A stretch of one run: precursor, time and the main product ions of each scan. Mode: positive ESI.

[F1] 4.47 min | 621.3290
(225.9264, 14.2)
(243.9418, 13.8)
(245.9355, 14.6)
(246.9216, 16.7)
(247.9334, 22.9)
(267.9420, 12.6)
(269.9361, 16.2)
(289.9423, 15.8)
(299.1382, 61.5)
(329.9577, 15.8)
(333.9460, 16.6)
(346.1931, 12.8)
(351.9614, 12.8)
(393.9697, 17.8)
(406.2110, 17.0)
(413.9754, 17.1)
(464.2168, 47.7)
(465.2253, 29.5)
(466.2234, 12.5)
(475.9894, 17.8)
(494.2296, 33.4)
(495.2380, 12.8)
(540.0055, 42.5)
(558.0209, 28.5)
(587.2822, 63.3)
(588.2870, 35.7)
(589.2990, 100.0)
(590.3107, 40.1)

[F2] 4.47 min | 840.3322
(121.1021, 10.0)
(297.0696, 8.5)
(357.0599, 8.7)
(362.0968, 8.7)
(418.0636, 11.8)
(430.1102, 11.8)
(453.2557, 12.2)
(475.1086, 9.2)
(669.2936, 13.5)
(713.3024, 12.2)
(752.4465, 8.7)
(764.2137, 9.4)
(766.1402, 8.7)
(768.2906, 18.8)
(769.2907, 10.7)
(786.2993, 15.5)
(787.3218, 14.6)
(804.2523, 10.5)
(804.3199, 28.4)
(805.3057, 12.0)
(806.3354, 12.0)
(810.5800, 9.2)
(821.8287, 9.6)
(822.3323, 100.0)
(823.3280, 52.4)
(824.3251, 27.1)
(825.3436, 13.3)
(840.3237, 88.0)

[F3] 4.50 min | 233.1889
(150.8790, 5.1)
(158.9250, 4.5)
(159.1145, 4.7)
(172.0883, 4.5)
(181.0329, 7.4)
(189.1589, 6.1)
(195.0133, 5.1)
(202.1367, 5.5)
(203.1390, 3.5)
(205.0999, 4.5)
(216.0880, 4.9)
(217.1602, 18.8)
(218.1633, 10.6)
(233.1904, 100.0)

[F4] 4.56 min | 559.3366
(95.0540, 12.2)
(130.0411, 10.6)
(145.0993, 14.1)
(149.1337, 8.5)
(151.0930, 8.8)
(166.0522, 8.1)
(199.1464, 17.3)
(253.1623, 8.3)
(278.2244, 8.5)
(279.1725, 13.2)
(293.2157, 8.8)
(307.2389, 29.6)
(335.2374, 12.7)
(336.2441, 16.2)
(353.2479, 30.5)
(354.2523, 10.6)
(372.2578, 13.4)
(420.1675, 8.3)
(450.1137, 9.2)
(489.2824, 9.9)
(506.2941, 10.9)
(507.2877, 11.3)
(520.0741, 10.6)
(524.2863, 11.3)
(531.1519, 9.2)
(542.3168, 100.0)
(543.3136, 34.2)
(544.3268, 8.5)

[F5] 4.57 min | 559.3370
(133.1062, 6.6)
(135.1143, 6.2)
(136.1192, 5.5)
(145.1019, 9.2)
(175.1017, 6.6)
(183.1178, 8.3)
(185.1357, 6.3)
(197.1346, 7.8)
(198.1367, 5.5)
(217.0309, 6.1)
(224.1415, 6.9)
(243.1367, 12.4)
(245.1552, 7.0)
(297.1798, 5.8)
(307.2427, 19.0)
(308.2313, 10.5)
(317.2321, 8.7)
(335.2359, 23.7)
(353.2493, 20.4)
(354.2522, 9.2)
(371.2575, 14.2)
(379.1787, 7.0)
(389.2689, 10.2)
(414.1494, 5.9)
(479.2881, 5.6)
(542.3124, 100.0)
(543.3094, 36.5)
(544.3252, 9.1)

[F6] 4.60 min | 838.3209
(94.9346, 5.7)
(180.1056, 5.7)
(221.1228, 5.7)
(227.1266, 6.0)
(239.1123, 8.6)
(319.0716, 5.6)
(365.2170, 5.9)
(378.1395, 5.7)
(403.0515, 5.6)
(469.0960, 6.9)
(546.1349, 6.3)
(564.6626, 5.7)
(623.2345, 6.2)
(632.2643, 6.0)
(766.2802, 28.8)
(767.2729, 13.7)
(784.2914, 16.2)
(785.2947, 9.0)
(789.0016, 7.4)
(802.3074, 15.2)
(803.3016, 12.7)
(820.3145, 100.0)
(820.4130, 6.4)
(821.3082, 31.9)
(822.3107, 11.7)
(823.3365, 5.9)
(836.3688, 7.3)
(838.3191, 67.4)

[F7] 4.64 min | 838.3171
(177.1128, 8.2)
(279.2365, 5.6)
(289.0563, 6.3)
(305.0583, 6.6)
(356.2649, 5.0)
(371.0263, 5.9)
(430.2012, 5.1)
(472.1017, 6.6)
(502.2196, 5.9)
(527.2438, 5.6)
(740.3030, 5.1)
(766.2763, 20.8)
(767.2837, 9.6)
(776.3169, 5.6)
(777.2829, 7.2)
(784.2875, 24.4)
(785.2768, 10.2)
(802.3011, 23.6)
(803.3076, 13.9)
(804.3358, 5.1)
(818.2957, 5.2)
(819.2638, 5.1)
(820.3127, 75.0)
(821.3053, 37.4)
(822.3108, 28.3)
(835.4589, 8.2)
(836.3577, 7.1)
(838.3214, 100.0)

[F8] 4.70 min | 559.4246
(115.0742, 16.1)
(117.0903, 45.1)
(118.0842, 8.0)
(119.0890, 9.9)
(135.1025, 12.3)
(143.0835, 10.2)
(158.8912, 9.2)
(175.1333, 63.1)
(176.1341, 16.3)
(187.0556, 8.7)
(191.1218, 10.2)
(233.1742, 45.1)
(234.1780, 16.3)
(254.0471, 8.7)
(288.0412, 7.8)
(291.2047, 14.9)
(452.1690, 8.0)
(490.2982, 7.8)
(508.3012, 18.7)
(523.2354, 9.0)
(539.0811, 9.0)
(541.3922, 100.0)
(542.4032, 28.1)
(543.4099, 13.5)
(544.3164, 9.2)
(556.2349, 8.3)
(557.2888, 8.0)
(559.4217, 14.9)

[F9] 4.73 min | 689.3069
(85.0644, 7.7)
(176.8888, 9.7)
(190.0666, 9.0)
(243.1700, 8.1)
(257.1043, 18.0)
(261.1330, 8.1)
(269.0608, 7.7)
(276.1231, 8.3)
(279.1307, 8.1)
(291.0796, 7.4)
(320.0781, 14.4)
(355.2519, 29.3)
(415.1865, 7.7)
(501.5776, 12.6)
(566.3763, 7.9)
(594.3375, 8.1)
(625.1384, 10.6)
(635.2810, 50.0)
(636.2819, 7.7)
(643.1501, 9.5)
(653.2900, 41.7)
(654.2831, 16.4)
(655.2881, 9.9)
(671.2375, 11.7)
(671.3014, 100.0)
(672.2939, 37.6)
(673.3078, 38.5)
(689.3047, 76.1)

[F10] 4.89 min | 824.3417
(125.0533, 5.6)
(125.0842, 5.7)
(161.1003, 5.7)
(175.1124, 5.6)
(183.0660, 5.9)
(200.1460, 5.9)
(290.0652, 7.8)
(329.0960, 6.8)
(373.9928, 7.1)
(385.8725, 6.3)
(421.0412, 7.3)
(467.1959, 7.0)
(580.4440, 5.7)
(684.2356, 5.7)
(724.3044, 9.7)
(726.3302, 8.6)
(736.1776, 5.9)
(752.2993, 37.0)
(753.2963, 8.7)
(763.8659, 6.2)
(770.3121, 8.7)
(771.3159, 17.3)
(788.3303, 27.8)
(794.4048, 6.5)
(806.3303, 100.0)
(807.3322, 35.5)
(808.3291, 11.3)
(824.3412, 72.4)

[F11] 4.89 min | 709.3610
(266.1106, 10.4)
(311.1676, 7.5)
(340.1673, 5.3)
(343.1697, 5.7)
(372.1835, 5.1)
(399.1703, 13.1)
(406.1943, 5.5)
(418.2058, 5.1)
(441.1804, 22.4)
(442.1881, 7.0)
(443.1886, 5.5)
(457.1770, 9.8)
(458.1829, 13.7)
(459.1942, 100.0)
(460.1976, 24.5)
(461.1961, 16.0)
(520.3168, 5.6)
(567.2631, 5.9)
(582.2587, 13.2)
(584.2802, 48.9)
(585.2804, 13.9)
(586.2868, 6.3)
(590.8928, 5.1)
(631.3003, 7.2)
(689.1188, 6.9)
(706.4099, 6.7)
(707.3451, 29.3)
(709.3628, 75.6)

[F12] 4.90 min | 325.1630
(86.0949, 9.1)
(115.1058, 4.8)
(118.0815, 5.0)
(123.1104, 5.2)
(124.1245, 12.5)
(129.0697, 4.8)
(135.1155, 6.8)
(141.0701, 6.1)
(162.1330, 4.3)
(163.1086, 6.2)
(173.1533, 6.1)
(187.0965, 4.5)
(189.1614, 5.5)
(202.1083, 5.3)
(209.1200, 5.9)
(241.0929, 5.0)
(243.1601, 4.3)
(251.0081, 4.6)
(263.1622, 7.1)
(265.1371, 10.2)
(289.1832, 5.5)
(305.3618, 5.3)
(307.2420, 9.3)
(309.2311, 4.1)
(314.6730, 5.7)
(323.1412, 3.9)
(323.1773, 8.4)
(325.1628, 100.0)

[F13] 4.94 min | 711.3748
(176.1550, 7.5)
(313.1623, 7.8)
(327.1498, 8.3)
(343.1617, 21.4)
(356.1523, 8.7)
(399.1655, 17.7)
(401.1870, 15.1)
(402.1908, 9.0)
(410.2332, 8.0)
(413.1882, 7.6)
(422.8179, 7.8)
(443.1953, 16.1)
(444.1977, 11.4)
(457.1763, 8.1)
(459.1847, 39.9)
(460.1925, 26.5)
(461.2048, 44.0)
(462.2172, 21.2)
(568.2807, 31.9)
(569.2832, 11.2)
(584.2636, 11.7)
(585.2952, 12.6)
(586.2937, 100.0)
(587.2935, 27.0)
(693.3578, 9.2)
(708.3484, 9.0)
(709.3629, 51.1)
(711.3724, 96.8)

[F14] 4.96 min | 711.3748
(215.1831, 16.7)
(295.1158, 11.7)
(300.1728, 10.8)
(326.8975, 13.6)
(333.1460, 11.1)
(338.3386, 11.1)
(343.1348, 16.7)
(357.2784, 11.1)
(371.1696, 11.1)
(399.1718, 21.7)
(400.1759, 15.8)
(415.2820, 11.4)
(441.1825, 13.1)
(443.1894, 12.2)
(458.1772, 20.8)
(459.1942, 100.0)
(460.1865, 12.2)
(461.2071, 69.7)
(527.2691, 13.9)
(568.2811, 28.9)
(584.2781, 37.2)
(585.2798, 17.2)
(586.2855, 74.5)
(587.2947, 21.9)
(675.3338, 11.4)
(708.3518, 17.2)
(709.3525, 45.0)
(711.3765, 68.3)

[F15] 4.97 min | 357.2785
(99.0416, 9.3)
(109.0892, 7.3)
(121.0658, 8.7)
(133.0982, 6.4)
(135.0777, 12.2)
(147.1182, 21.6)
(149.1355, 9.9)
(160.1269, 14.0)
(161.1342, 12.8)
(175.1449, 16.9)
(177.0463, 8.2)
(177.1582, 16.3)
(182.1262, 7.6)
(187.1124, 6.7)
(195.0594, 12.2)
(195.1368, 20.4)
(225.1692, 9.0)
(243.2078, 16.0)
(247.1740, 9.0)
(261.1779, 22.2)
(294.1098, 6.4)
(297.1290, 7.6)
(315.8036, 6.1)
(321.2597, 8.5)
(355.1612, 6.1)
(355.2480, 7.9)
(355.2746, 7.6)
(357.2812, 100.0)

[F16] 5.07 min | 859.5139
(89.0600, 1.8)
(154.0429, 2.3)
(184.1806, 1.9)
(199.1104, 1.9)
(205.0713, 2.1)
(238.0819, 2.5)
(257.1407, 2.3)
(395.0304, 2.4)
(405.2173, 2.2)
(433.2108, 32.6)
(434.2152, 9.2)
(441.2725, 1.9)
(451.2222, 54.7)
(452.2263, 10.5)
(467.2829, 2.7)
(469.2328, 100.0)
(469.3327, 1.8)
(470.2367, 46.5)
(471.2537, 2.7)
(482.3758, 1.9)
(509.2703, 2.1)
(526.3275, 2.2)
(617.2849, 2.3)
(701.1183, 1.8)
(759.5765, 2.1)
(763.5520, 2.2)
(798.4083, 2.1)
(855.4072, 3.6)

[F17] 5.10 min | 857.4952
(111.0774, 1.4)
(177.1193, 1.6)
(309.2793, 1.4)
(336.2397, 1.7)
(377.1913, 1.8)
(389.2272, 2.2)
(390.2223, 1.6)
(395.2928, 1.4)
(406.2877, 2.6)
(411.2452, 4.0)
(421.2011, 1.4)
(433.0976, 1.4)
(433.2121, 34.5)
(434.2157, 4.9)
(435.2148, 1.9)
(450.2485, 1.6)
(451.2210, 47.3)
(452.2295, 11.5)
(453.2291, 2.1)
(466.3586, 1.8)
(467.2690, 1.6)
(469.2346, 100.0)
(470.2361, 23.9)
(471.2400, 7.9)
(471.3076, 2.3)
(841.5063, 1.4)
(854.4127, 2.4)
(855.3883, 1.6)

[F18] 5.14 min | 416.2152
(107.0807, 1.7)
(119.0843, 100.0)
(120.0873, 12.0)
(125.0949, 1.1)
(129.0543, 2.1)
(133.0646, 1.5)
(135.0790, 16.5)
(136.0806, 1.3)
(221.1561, 2.5)
(341.1944, 1.9)
(391.1511, 1.3)
(397.3108, 1.1)
(409.1564, 1.3)
(416.2094, 3.4)

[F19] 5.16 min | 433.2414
(83.0481, 1.1)
(85.0291, 1.5)
(91.0524, 2.8)
(105.0673, 1.3)
(107.0839, 5.6)
(111.0470, 1.1)
(119.0842, 100.0)
(120.0867, 12.3)
(129.0546, 2.9)
(133.0627, 3.7)
(135.0797, 48.0)
(136.0813, 5.2)
(147.0644, 3.3)
(281.1379, 12.5)
(282.1408, 5.4)
(295.1130, 1.3)
(391.1436, 1.2)
(395.2967, 1.5)
(405.1588, 1.4)
(413.3060, 1.5)
(415.2114, 37.1)
(416.2123, 9.5)
(423.1719, 1.2)
(431.3142, 2.1)

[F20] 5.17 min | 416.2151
(91.0538, 1.4)
(107.0831, 3.2)
(117.0675, 1.3)
(119.0844, 100.0)
(120.0876, 12.0)
(129.0535, 1.2)
(133.0647, 2.7)
(135.0792, 14.2)
(136.0830, 1.7)
(147.0623, 1.7)
(281.1360, 1.3)
(416.2178, 3.6)

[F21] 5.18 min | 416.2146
(91.0533, 2.5)
(104.0605, 1.2)
(107.0839, 2.9)
(111.0424, 1.6)
(115.0570, 1.2)
(119.0845, 100.0)
(120.0874, 11.4)
(129.0512, 3.2)
(133.0650, 2.4)
(135.0797, 18.7)
(147.0597, 1.2)
(161.1356, 1.1)
(281.1386, 1.3)
(391.1480, 1.4)
(401.2194, 1.5)
(416.2119, 2.6)

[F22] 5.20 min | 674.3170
(293.0544, 1.4)
(305.0531, 1.8)
(575.2947, 3.1)
(576.2905, 1.8)
(591.2808, 1.5)
(592.2884, 1.0)
(593.2889, 1.2)
(619.2814, 32.6)
(620.2842, 10.9)
(621.2908, 4.5)
(622.2983, 1.4)
(637.2914, 25.4)
(638.2914, 8.3)
(639.3005, 5.7)
(655.3018, 100.0)
(656.3038, 34.6)
(657.3152, 11.2)
(658.3178, 3.1)
(674.3170, 16.5)

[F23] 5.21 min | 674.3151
(305.0565, 2.2)
(323.0705, 1.3)
(337.0827, 1.2)
(575.2898, 4.4)
(576.2944, 1.5)
(591.2813, 1.6)
(593.3025, 1.4)
(609.2925, 1.1)
(619.2803, 33.4)
(620.2839, 14.2)
(621.2871, 4.0)
(637.2906, 28.7)
(638.2948, 9.7)
(639.3004, 3.8)
(655.2090, 1.9)
(655.3008, 100.0)
(656.3044, 41.2)
(657.3089, 10.8)
(658.3107, 2.3)
(674.3140, 17.3)

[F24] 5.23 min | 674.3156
(267.0380, 1.1)
(285.0497, 1.2)
(291.0359, 1.0)
(291.0753, 1.2)
(305.0559, 2.9)
(306.0610, 1.1)
(319.0683, 1.2)
(323.0644, 1.5)
(575.2894, 5.3)
(576.2909, 1.7)
(591.2895, 2.0)
(593.2957, 1.2)
(609.3004, 1.1)
(619.2802, 35.5)
(620.2831, 13.3)
(621.2886, 4.5)
(637.2893, 32.6)
(638.2938, 13.0)
(639.2988, 3.9)
(655.1852, 1.3)
(655.3005, 100.0)
(656.3040, 41.0)
(657.3081, 12.4)
(658.3112, 2.9)
(674.3158, 16.6)

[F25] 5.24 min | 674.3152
(279.0732, 1.3)
(291.0770, 1.4)
(305.0572, 1.4)
(306.0593, 1.1)
(323.0667, 1.7)
(575.2891, 3.7)
(576.2937, 2.0)
(591.2871, 2.2)
(593.3007, 1.5)
(619.2798, 33.4)
(620.2859, 13.0)
(621.2848, 3.5)
(637.2912, 32.1)
(638.2924, 11.9)
(639.2965, 2.5)
(655.3013, 100.0)
(656.3052, 37.9)
(657.3077, 10.6)
(658.3071, 2.0)
(674.3167, 17.0)

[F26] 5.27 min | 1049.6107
(145.0983, 3.4)
(147.1170, 2.5)
(199.1465, 2.5)
(213.1650, 2.9)
(307.2428, 2.4)
(309.2586, 35.7)
(310.2591, 3.5)
(319.2424, 2.8)
(325.2537, 14.8)
(326.2553, 3.4)
(335.2340, 4.6)
(337.2518, 7.0)
(353.2488, 7.8)
(355.2656, 16.9)
(356.2661, 3.3)
(371.2594, 19.8)
(372.2625, 2.6)
(373.2696, 13.6)
(374.2773, 4.2)
(506.2941, 3.4)
(508.3074, 4.7)
(524.3005, 46.7)
(525.3033, 17.5)
(526.3152, 100.0)
(527.3193, 34.1)
(528.3216, 5.3)
(1047.5973, 2.9)
(1049.6058, 4.5)

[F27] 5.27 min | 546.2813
(131.0850, 4.6)
(145.0994, 11.5)
(149.1300, 7.1)
(154.0479, 5.4)
(159.1189, 5.4)
(187.1491, 5.5)
(199.1467, 7.1)
(201.1658, 4.5)
(215.1777, 9.8)
(309.2589, 49.8)
(310.2607, 16.1)
(327.2642, 5.1)
(337.2579, 13.0)
(355.2611, 28.6)
(356.2684, 9.1)
(373.2725, 6.6)
(374.2776, 5.9)
(508.3097, 7.1)
(509.3049, 4.5)
(510.0885, 7.0)
(518.2483, 4.5)
(526.3154, 91.0)
(527.3204, 47.5)
(528.1129, 5.6)
(528.2806, 6.6)
(528.3216, 5.6)
(530.2891, 7.9)
(546.2811, 100.0)

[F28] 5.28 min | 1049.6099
(145.0968, 3.1)
(147.1166, 3.9)
(211.1527, 4.0)
(215.1791, 2.9)
(293.2228, 2.9)
(307.2406, 7.1)
(309.2568, 22.9)
(310.2632, 5.3)
(325.2497, 20.1)
(326.2547, 8.1)
(327.2668, 4.5)
(335.2388, 6.5)
(337.2543, 5.0)
(353.2431, 9.4)
(354.2482, 3.6)
(355.2600, 18.4)
(356.2635, 3.7)
(371.2582, 32.0)
(372.2576, 9.3)
(373.2686, 7.8)
(508.3005, 3.4)
(524.2993, 100.0)
(525.3017, 45.1)
(526.3167, 82.0)
(527.3220, 29.4)
(528.3101, 5.0)
(1047.5868, 3.7)
(1049.5979, 3.9)

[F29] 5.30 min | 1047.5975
(143.9267, 3.6)
(145.0967, 5.1)
(180.1057, 4.8)
(199.1427, 3.6)
(202.1719, 4.3)
(213.1651, 3.8)
(229.1612, 3.8)
(247.1551, 6.3)
(269.1974, 3.6)
(288.3001, 4.3)
(307.2389, 3.8)
(309.2613, 6.7)
(325.2527, 16.3)
(335.2288, 7.0)
(353.2452, 8.2)
(355.2688, 6.6)
(356.2651, 8.3)
(371.2596, 24.6)
(372.0827, 3.7)
(373.2570, 4.8)
(400.1608, 4.0)
(506.2834, 7.2)
(524.3015, 100.0)
(525.3032, 28.1)
(526.3155, 43.5)
(527.3223, 10.5)
(548.3063, 3.7)
(826.4083, 3.7)

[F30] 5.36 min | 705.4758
(121.1006, 4.8)
(147.1171, 5.2)
(148.1144, 5.0)
(195.1411, 3.9)
(197.1276, 4.2)
(202.1672, 4.3)
(207.1378, 5.7)
(215.1736, 4.1)
(223.1658, 4.2)
(229.1570, 8.0)
(245.1525, 4.1)
(321.2512, 4.6)
(337.2607, 4.1)
(338.2520, 7.7)
(339.2669, 13.7)
(355.2280, 5.5)
(355.2595, 36.5)
(356.2691, 13.8)
(357.2782, 100.0)
(358.2802, 32.3)
(373.2721, 27.4)
(374.2828, 5.1)
(375.2897, 14.4)
(376.2911, 7.0)
(405.1612, 7.9)
(449.2030, 4.5)
(462.2367, 4.1)
(629.2891, 4.3)

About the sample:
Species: Homo sapiens
MS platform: maXis
Study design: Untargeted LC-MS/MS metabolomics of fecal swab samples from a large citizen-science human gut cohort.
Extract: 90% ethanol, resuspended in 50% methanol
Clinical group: unhealthy (not otherwise specified)
Material: feces
Study: AmericanGut3K dataset
